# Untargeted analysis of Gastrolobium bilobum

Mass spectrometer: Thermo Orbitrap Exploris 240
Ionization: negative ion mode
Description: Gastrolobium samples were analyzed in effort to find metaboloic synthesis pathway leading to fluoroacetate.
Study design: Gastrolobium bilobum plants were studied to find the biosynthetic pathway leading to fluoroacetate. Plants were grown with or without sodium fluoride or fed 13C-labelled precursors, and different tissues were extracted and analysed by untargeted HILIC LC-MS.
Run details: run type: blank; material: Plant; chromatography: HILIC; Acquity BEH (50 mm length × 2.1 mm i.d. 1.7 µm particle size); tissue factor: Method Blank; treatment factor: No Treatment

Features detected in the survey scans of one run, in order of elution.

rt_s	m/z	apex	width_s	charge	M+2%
85	132.865	4.7e4	3	-	-
85	554.753	4.5e4	5	-	-
85	160.839	3.7e4	2	-	-
85	228.905	3.7e4	1	-	-
85	472.761	3.7e4	1	-	-
85	285.909	1.2e5	26	-	-
85	366.872	3.4e4	1	-	-
85	328.828	5.5e4	7	-	-
85	230.998	5.0e4	12	-	-
85	202.929	4.3e4	3	-	-
85	340.855	3.7e4	1	-	-
85	354.843	3.0e4	1	-	-
85	146.035	6.3e4	8	-	-
85	182.999	5.3e4	2	-	-
85	215.881	3.1e4	1	-	-
86	188.888	3.6e4	1	-	-
86	406.847	2.7e4	1	-	-
86	390.837	5.2e4	4	-	-
86	163.986	4.7e4	6	-	-
86	332.805	3.9e4	1	-	-
86	148.919	3.7e4	5	-	-
86	187.889	3.5e4	2	-	-
86	250.884	3.3e4	1	-	-
86	96.020	3.0e4	2	-	-
86	327.859	4.4e4	4	-	-
86	137.987	4.1e4	1	-	-
86	63.993	4.2e4	7	-	-
86	210.884	3.2e4	1	-	-
86	221.800	4.1e4	1	-	-
86	354.843	3.5e4	1	-	-
86	316.801	3.3e4	3	-	-
86	145.942	2.8e4	2	-	-
86	236.830	7.5e4	2	-	-
86	162.835	4.5e4	4	-	-
86	316.874	3.9e4	2	-	-
86	245.895	3.6e4	2	-	-
86	144.992	3.6e4	1	-	-
87	185.947	3.6e4	3	-	-
87	259.816	3.5e4	1	-	-
87	207.931	2.9e4	1	-	-
87	184.984	3.9e4	2	-	-
87	277.876	3.3e4	1	-	-
87	340.855	3.2e4	1	-	-
87	119.947	2.8e4	2	-	-
87	384.846	7.3e4	17	-	-
87	125.900	3.4e4	1	-	-
87	134.035	3.3e4	1	-	-
87	66.010	9.2e4	1	-	-
87	185.845	4.1e4	2	-	-
87	190.923	4.1e4	5	-	-
87	145.931	4.2e4	1	-	-
87	122.976	3.2e4	2	-	-
88	472.760	4.9e4	2	-	-
88	240.855	3.9e4	2	-	-
88	236.759	3.0e4	1	-	-
88	210.884	3.1e4	1	-	-
88	221.801	3.0e4	1	-	-
88	182.897	1.9e5	9	-	-
88	227.054	7.1e4	5	-	-
88	191.932	6.5e4	8	-	-
88	349.867	1.4e5	20	-	-
88	186.864	3.3e4	3	-	-
88	210.984	4.0e4	2	-	-
88	98.907	7.4e4	9	-	-
88	148.919	4.2e4	2	-	-
88	178.904	3.9e4	2	-	-
88	221.903	3.4e4	2	-	-
88	192.840	3.0e4	2	-	-
88	277.877	2.7e4	1	-	-
89	190.888	4.4e4	2	-	-
89	390.838	3.3e4	1	-	-
89	168.876	5.1e4	6	-	-
89	259.816	4.1e4	1	-	-
89	394.891	4.0e4	1	-	-
89	346.978	3.6e4	2	-	-
89	297.153	3.6e4	4	-	-
89	162.893	3.5e4	1	-	-
89	196.894	2.8e4	1	-	-
89	376.812	1.6e5	18	-	-
89	488.808	4.1e4	5	-	-
89	145.931	3.8e4	1	-	-
89	203.075	2.7e4	1	-	-
89	168.887	3.9e4	3	-	-
89	275.906	4.7e4	6	-	-
89	57.976	4.4e4	2	-	-
89	203.074	2.9e4	1	-	-
89	336.891	3.9e4	2	-	-
89	223.798	5.7e4	6	-	-
89	162.978	4.6e4	2	-	-
90	203.937	4.3e4	1	-	-
90	68.996	1.2e5	6	-	-
90	227.059	7.8e4	8	-	-
90	251.020	6.4e4	5	-	-
90	424.797	4.5e4	2	-	-
90	248.960	4.3e4	1	-	-
90	140.986	4.3e4	4	-	-
90	398.794	5.5e4	8	-	-
90	417.854	3.6e4	3	-	-
90	182.999	5.6e4	4	-	-
90	202.929	5.2e4	2	-	-
90	377.813	2.8e4	2	-	-
90	176.817	5.2e4	4	-	-
90	260.916	4.2e4	4	-	-
90	94.981	3.7e4	1	-	-
90	148.919	3.3e4	1	-	-
90	236.759	3.0e4	1	-	-
91	327.859	5.9e4	3	-	-
91	80.002	3.1e4	3	-	-
91	117.019	4.7e4	6	-	-
91	409.824	4.2e4	1	-	-
91	203.074	3.4e4	1	-	-
91	203.075	3.4e4	2	-	-
91	190.923	3.7e4	4	-	-
91	93.021	1.4e5	2	-	-
91	124.984	4.2e4	1	-	-
91	79.018	4.0e4	4	-	-
91	175.942	3.7e4	2	-	-
91	145.051	3.2e4	1	-	-
91	221.842	5.7e4	3	-	-
91	338.841	4.7e4	2	-	-
91	159.869	5.5e4	13	-	-
91	68.014	4.3e4	6	-	-
91	122.976	4.1e4	3	-	-
91	161.884	3.8e4	2	-	-
92	136.910	1.5e5	21	-	-
92	307.896	3.0e4	1	-	-
92	240.855	4.9e4	4	-	-
92	138.907	4.5e4	2	-	-
92	192.841	4.1e4	1	-	-
92	408.823	1.4e5	19	-	-
92	157.931	5.2e4	2	-	-
92	190.888	4.4e4	4	-	-
92	180.813	4.0e4	1	-	-
92	277.877	3.8e4	2	-	-
92	186.897	2.8e4	1	-	-
92	341.835	1.8e5	18	-	-
92	294.830	3.9e4	1	-	-
92	207.051	3.7e4	1	-	-
92	237.871	3.4e4	2	-	-
92	162.836	1.0e5	1	-	-
92	325.184	5.0e4	4	-	-
92	176.817	4.6e4	3	-	-
92	174.926	3.1e4	1	-	-
93	174.865	8.4e4	10	-	-
93	137.987	4.7e4	4	-	-
93	267.953	4.5e4	2	-	-
93	359.877	4.2e4	3	-	-
93	180.973	5.6e4	2	-	-
93	212.885	5.3e4	2	-	-
93	145.931	4.1e4	2	-	-
93	265.877	3.5e4	2	-	-
93	210.884	3.2e4	1	-	-
93	172.958	5.7e4	2	-	-
93	394.817	3.8e4	1	-	-
93	347.833	3.7e4	1	-	-
93	199.850	4.0e4	4	-	-
93	221.801	3.4e4	2	-	-
93	115.004	3.0e4	1	-	-
93	68.996	1.2e5	1	-	-
93	337.843	6.0e4	11	-	-
93	174.956	4.9e4	4	-	-
93	189.940	4.9e4	1	-	-
93	145.924	3.5e4	2	-	-
94	184.993	5.2e4	3	-	-
94	134.860	3.0e4	2	-	-
94	227.060	8.8e4	6	-	-
94	274.891	7.1e4	13	-	-
94	140.986	6.0e4	4	-	-
94	250.884	4.2e4	1	-	-
94	192.900	4.0e4	1	-	-
94	68.014	3.8e4	2	-	-
94	96.020	3.5e4	1	-	-
94	307.856	4.1e4	3	-	-
94	184.984	4.0e4	3	-	-
94	210.969	4.4e4	1	-	-
94	245.984	2.5e5	33	-	-
94	271.921	4.7e4	4	-	-
94	227.056	8.8e4	1	-	-
94	182.999	6.2e4	1	-	-
94	394.817	3.6e4	2	-	-
94	185.845	4.1e4	2	-	-
95	157.872	1.8e5	21	-	-
95	195.855	6.9e4	9	-	-
95	323.901	6.1e4	2	-	-
95	183.848	6.0e4	9	-	-
95	161.876	4.9e4	5	-	-
95	159.869	4.0e4	1	-	-
95	384.846	3.8e4	2	-	-
95	330.807	7.8e4	1	-	-
95	239.077	1.0e5	9	-	-
95	223.798	5.6e4	5	-	-
95	238.870	4.0e4	2	-	-
95	230.998	5.9e4	2	-	-
95	348.859	5.4e4	9	-	-
95	189.940	3.9e4	1	-	-
95	148.919	3.0e4	1	-	-
95	178.904	4.9e4	3	-	-
95	138.860	1.9e5	25	-	-
95	168.876	4.3e4	1	-	-
95	210.984	4.2e4	6	-	-
